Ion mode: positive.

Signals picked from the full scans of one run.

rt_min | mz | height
16.07 | 522.506 | 3.8e1
16.07 | 674.646 | 3.5e1
16.07 | 182.188 | 3.1e1
16.07 | 498.489 | 3.0e1
16.07 | 572.517 | 2.4e1
16.07 | 101.507 | 1.5e1
16.08 | 621.604 | 5.1e1
16.08 | 332.293 | 5.0e1
16.08 | 638.649 | 4.0e1
16.08 | 609.606 | 3.5e1
16.08 | 471.244 | 1.9e1
16.08 | 438.389 | 1.6e1
16.08 | 482.474 | 1.4e1
16.08 | 222.146 | 6.9e1
16.08 | 568.571 | 6.4e1
16.08 | 602.555 | 4.6e1
16.08 | 200.164 | 3.5e1
16.08 | 401.283 | 2.7e1
16.09 | 901.545 | 4.7e1
16.09 | 567.561 | 3.2e1
16.09 | 659.620 | 2.1e1
16.09 | 629.571 | 1.9e1
16.10 | 622.615 | 6.1e1
16.10 | 588.540 | 4.5e1
16.10 | 243.884 | 3.1e1
16.10 | 482.461 | 2.4e1
16.10 | 142.989 | 1.5e1
16.11 | 554.560 | 5.5e1
16.11 | 565.551 | 3.6e1
16.11 | 617.582 | 3.6e1
16.11 | 672.629 | 3.1e1
16.11 | 556.577 | 2.7e1
16.11 | 539.528 | 2.7e1
16.12 | 646.622 | 5.2e1
16.12 | 534.490 | 4.1e1
16.12 | 660.630 | 3.9e1
16.12 | 678.678 | 3.1e1
16.12 | 537.504 | 2.8e1
16.12 | 686.665 | 2.3e1
16.12 | 544.473 | 1.6e1
16.13 | 562.533 | 5.0e1
16.13 | 510.498 | 3.3e1
16.13 | 661.632 | 2.8e1
16.13 | 698.666 | 1.7e1
16.13 | 550.529 | 5.8e1
16.13 | 526.531 | 3.0e1
16.13 | 413.273 | 2.9e1
16.13 | 509.476 | 2.5e1
16.13 | 561.514 | 2.4e1
16.13 | 542.552 | 1.9e1
16.13 | 612.640 | 1.8e1
16.13 | 100.009 | 1.5e1
16.14 | 604.570 | 6.8e1
16.14 | 566.567 | 6.4e1
16.14 | 602.548 | 4.6e1
16.14 | 663.657 | 2.4e1
16.14 | 273.170 | 1.5e1
16.15 | 552.549 | 6.0e1
16.15 | 538.527 | 5.3e1
16.15 | 702.679 | 3.0e1
16.15 | 313.236 | 2.9e1
16.15 | 520.477 | 2.8e1
16.15 | 573.498 | 2.6e1
16.15 | 113.018 | 1.8e1
16.16 | 650.654 | 4.8e1
16.16 | 648.642 | 4.7e1
16.16 | 146.986 | 3.7e1
16.16 | 633.605 | 3.6e1
16.17 | 582.582 | 5.1e1
16.17 | 630.587 | 3.9e1
16.17 | 103.956 | 2.5e1
16.17 | 484.485 | 2.1e1
16.17 | 583.392 | 1.7e1
16.18 | 608.607 | 6.7e1
16.18 | 624.624 | 4.6e1
16.18 | 672.640 | 3.6e1
16.18 | 676.654 | 3.4e1
16.18 | 656.609 | 2.7e1
16.18 | 704.687 | 2.5e1
16.18 | 616.413 | 2.3e1
16.18 | 571.471 | 2.1e1
16.18 | 136.020 | 1.9e1
16.18 | 113.014 | 1.8e1
16.18 | 558.512 | 1.8e1
16.18 | 576.552 | 6.1e1
16.18 | 632.597 | 5.4e1
16.18 | 582.592 | 5.3e1
16.18 | 617.563 | 3.4e1
16.18 | 140.994 | 3.2e1
16.18 | 659.609 | 3.0e1
16.18 | 692.692 | 2.6e1
16.18 | 647.631 | 2.6e1
16.19 | 551.532 | 3.4e1
16.19 | 549.514 | 2.8e1
16.20 | 662.650 | 4.7e1
16.20 | 591.555 | 4.6e1
16.20 | 311.311 | 4.5e1
16.20 | 171.150 | 1.3e1
16.21 | 644.597 | 5.6e1
16.21 | 268.231 | 4.6e1
16.21 | 635.622 | 4.1e1
16.21 | 146.980 | 4.0e1
16.21 | 609.596 | 3.2e1
16.21 | 688.659 | 3.2e1
16.21 | 603.561 | 3.2e1
16.22 | 582.598 | 5.1e1
16.22 | 621.599 | 3.7e1
16.22 | 182.193 | 3.3e1
16.22 | 254.248 | 2.6e1
16.22 | 663.431 | 2.1e1
16.23 | 600.410 | 6.7e1
16.23 | 139.988 | 5.6e1
16.23 | 565.545 | 4.9e1
16.23 | 406.326 | 4.6e1
16.23 | 563.522 | 3.5e1
16.23 | 589.532 | 3.2e1
16.24 | 301.291 | 3.4e1
16.24 | 212.198 | 2.2e1
16.24 | 679.689 | 2.2e1
16.24 | 284.184 | 2.0e1
16.24 | 380.331 | 1.7e1
16.24 | 528.545 | 1.6e1
16.24 | 576.544 | 5.1e1
16.24 | 634.627 | 4.9e1
16.24 | 658.619 | 4.4e1
16.24 | 614.538 | 3.4e1
16.24 | 601.532 | 2.9e1
16.24 | 384.347 | 1.7e1
16.24 | 410.350 | 1.5e1
16.25 | 553.550 | 3.7e1
16.25 | 624.628 | 3.7e1
16.25 | 313.236 | 2.8e1
16.25 | 111.518 | 2.2e1
16.25 | 708.490 | 1.5e1
16.26 | 636.641 | 5.2e1
16.26 | 624.638 | 4.8e1
16.26 | 140.997 | 2.7e1
16.26 | 145.957 | 2.5e1
16.26 | 927.246 | 2.0e1
16.26 | 371.265 | 1.8e1
16.27 | 562.524 | 3.9e1
16.27 | 103.960 | 2.9e1
16.27 | 561.503 | 2.1e1
16.27 | 665.670 | 1.8e1
16.28 | 660.639 | 4.7e1
16.28 | 536.516 | 4.5e1
16.29 | 618.586 | 6.0e1
16.29 | 105.956 | 1.9e1
16.29 | 186.984 | 1.8e1
16.29 | 661.463 | 1.5e1
16.29 | 568.576 | 5.7e1
16.29 | 146.983 | 4.0e1
16.29 | 688.663 | 3.8e1
16.29 | 666.677 | 2.8e1
16.29 | 217.105 | 2.7e1
16.29 | 546.505 | 2.5e1
16.29 | 443.328 | 2.4e1
16.29 | 243.890 | 2.3e1
16.29 | 645.205 | 2.2e1
16.29 | 598.615 | 2.0e1
16.30 | 592.582 | 6.0e1
16.30 | 590.556 | 5.6e1
16.30 | 540.540 | 3.9e1
16.30 | 494.456 | 2.3e1
16.30 | 613.531 | 1.9e1
16.30 | 182.959 | 1.6e1
16.30 | 100.011 | 1.4e1
16.31 | 648.628 | 4.4e1
16.31 | 674.652 | 3.3e1
16.31 | 112.088 | 2.6e1
16.32 | 620.601 | 6.5e1
16.32 | 669.614 | 1.4e1
16.32 | 696.621 | 1.3e1
16.33 | 564.542 | 6.5e1
16.33 | 636.632 | 6.2e1
16.33 | 582.587 | 5.7e1
16.33 | 576.547 | 4.5e1
16.33 | 523.498 | 2.5e1
16.33 | 528.535 | 2.3e1
16.33 | 525.516 | 2.2e1
16.33 | 504.437 | 1.8e1
16.33 | 519.470 | 1.7e1
16.33 | 489.339 | 1.6e1
16.34 | 596.597 | 5.6e1
16.34 | 623.624 | 4.3e1
16.34 | 638.654 | 3.9e1
16.34 | 690.683 | 3.3e1
16.34 | 102.129 | 2.6e1
16.35 | 554.551 | 5.1e1
16.35 | 664.652 | 4.8e1
16.35 | 553.541 | 3.3e1
16.35 | 702.673 | 2.9e1
16.35 | 429.327 | 2.8e1
16.35 | 663.648 | 2.6e1
16.35 | 751.519 | 2.0e1
16.35 | 544.470 | 1.8e1
16.35 | 284.298 | 1.4e1
16.35 | 581.574 | 3.7e1
16.35 | 670.599 | 3.0e1
16.35 | 520.483 | 2.1e1
